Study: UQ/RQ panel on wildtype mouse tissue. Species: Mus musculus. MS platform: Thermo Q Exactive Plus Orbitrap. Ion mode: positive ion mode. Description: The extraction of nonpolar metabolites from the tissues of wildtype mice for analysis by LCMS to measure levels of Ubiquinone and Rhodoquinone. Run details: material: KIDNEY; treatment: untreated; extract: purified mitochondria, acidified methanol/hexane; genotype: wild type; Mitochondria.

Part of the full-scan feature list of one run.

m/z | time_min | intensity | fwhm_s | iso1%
788.520 | 10.01 | 1.8e6 | 5 | 48
762.491 | 10.01 | 1.5e6 | 4 | 49
828.553 | 10.01 | 1.4e6 | 4 | 49
756.551 | 10.01 | 1.2e6 | 4 | 45
770.503 | 10.01 | 8.2e5 | 5 | 53
814.567 | 10.02 | 3.9e6 | 4 | 48
780.552 | 10.02 | 1.4e6 | 5 | 48
882.550 | 10.02 | 3.3e5 | 2 | -
950.551 | 10.02 | 3.1e5 | 3 | 61
784.473 | 10.02 | 2.8e5 | 2 | 53
916.528 | 10.02 | 2.2e5 | 3 | 57
857.598 | 10.02 | 2.1e5 | 4 | -
839.562 | 10.02 | 1.8e5 | 9 | -
786.501 | 10.02 | 4.3e5 | 4 | -
881.507 | 10.02 | 2.4e5 | 4 | -
859.542 | 10.02 | 1.9e5 | 1 | -
918.545 | 10.02 | 1.9e5 | 3 | -
931.525 | 10.02 | 1.7e5 | 3 | 56
848.558 | 10.02 | 1.6e5 | 4 | -
858.587 | 10.02 | 3.4e5 | 4 | -
840.585 | 10.02 | 2.8e5 | 4 | 59
856.595 | 10.02 | 3.8e5 | 5 | -
910.547 | 10.02 | 3.3e5 | 5 | -
933.545 | 10.03 | 3.8e5 | 4 | 56
796.515 | 10.03 | 7.0e5 | 5 | 57
909.545 | 10.03 | 6.0e5 | 5 | -
905.587 | 10.04 | 3.3e5 | 4 | -
831.563 | 10.04 | 4.9e5 | 5 | -
830.559 | 10.05 | 9.8e5 | 5 | -
798.535 | 10.05 | 3.0e5 | 5 | -
844.529 | 10.05 | 2.2e5 | 3 | 70
859.525 | 10.05 | 2.1e5 | 23 | 63
846.544 | 10.05 | 1.7e5 | 3 | -
778.566 | 10.07 | 2.1e5 | 2 | -
837.611 | 10.11 | 4.4e5 | 3 | -
787.619 | 10.13 | 2.1e5 | 1 | -
787.644 | 10.13 | 1.9e5 | 1 | 41
836.603 | 10.14 | 9.6e5 | 21 | -
704.578 | 10.14 | 5.2e5 | 58 | -
762.597 | 10.14 | 4.2e5 | 6 | -
770.499 | 10.15 | 2.0e5 | 1 | -
772.515 | 10.15 | 1.9e5 | 1 | -
837.612 | 10.17 | 4.0e5 | 1 | -
772.533 | 10.17 | 1.7e5 | 1 | -
770.522 | 10.18 | 1.9e5 | 5 | -
838.569 | 10.19 | 2.0e5 | 1 | -
772.534 | 10.19 | 1.6e5 | 27 | -
787.619 | 10.20 | 2.4e5 | 3 | -
772.514 | 10.21 | 1.7e5 | 1 | -
703.574 | 10.21 | 1.1e6 | 57 | -
836.555 | 10.21 | 8.5e5 | 2 | -
836.550 | 10.23 | 8.9e5 | 52 | -
774.542 | 10.24 | 4.8e6 | 50 | 51
772.512 | 10.25 | 1.8e5 | 2 | -
779.556 | 10.33 | 2.1e5 | 49 | -
778.554 | 10.38 | 4.1e5 | 50 | -
787.645 | 10.39 | 2.4e5 | 1 | -
796.590 | 10.43 | 2.4e5 | 25 | -
746.566 | 10.48 | 2.9e5 | 1 | -
746.585 | 10.49 | 3.4e5 | 0 | -
902.570 | 10.51 | 1.9e5 | 59 | -
746.567 | 10.52 | 3.1e5 | 28 | -
716.522 | 10.54 | 1.6e6 | 42 | 47
762.606 | 10.54 | 5.2e5 | 54 | -
718.527 | 10.55 | 2.1e5 | 39 | -
796.610 | 10.59 | 2.8e5 | 1 | -
796.608 | 10.61 | 2.4e5 | 1 | -
883.524 | 10.63 | 1.7e5 | 6 | -
724.528 | 10.64 | 5.0e6 | 59 | -
725.531 | 10.66 | 2.3e6 | 59 | -
883.519 | 10.69 | 1.7e5 | 49 | -
792.897 | 10.75 | 1.7e5 | 72 | -
882.480 | 10.87 | 1.6e5 | 59 | -
902.585 | 10.88 | 1.8e5 | 1 | -
837.553 | 10.92 | 3.6e5 | 1 | -
894.515 | 10.95 | 2.2e5 | 9 | 79
837.526 | 10.96 | 3.9e5 | 3 | -
837.527 | 11.03 | 4.0e5 | 1 | -
762.576 | 11.05 | 3.9e5 | 1 | -
762.595 | 11.06 | 3.9e5 | 1 | -
762.573 | 11.07 | 4.0e5 | 1 | -
837.528 | 11.07 | 3.9e5 | 1 | -
746.567 | 11.08 | 2.4e5 | 11 | -
836.524 | 11.12 | 8.4e5 | 2 | -
762.586 | 11.12 | 4.7e5 | 3 | -
837.528 | 11.15 | 4.8e5 | 8 | -
746.587 | 11.16 | 2.2e5 | 1 | -
787.616 | 11.16 | 3.9e5 | 51 | -
787.615 | 11.20 | 4.2e5 | 2 | -
746.567 | 11.20 | 2.1e5 | 3 | -
746.586 | 11.26 | 2.2e5 | 3 | -
836.524 | 11.27 | 8.7e5 | 17 | -
746.566 | 11.28 | 2.0e5 | 1 | 51
787.590 | 11.28 | 4.7e5 | 4 | -
787.590 | 11.34 | 4.9e5 | 3 | -
787.614 | 11.38 | 4.6e5 | 2 | -
788.542 | 11.41 | 2.5e5 | 2 | -
836.549 | 11.47 | 7.2e5 | 1 | -
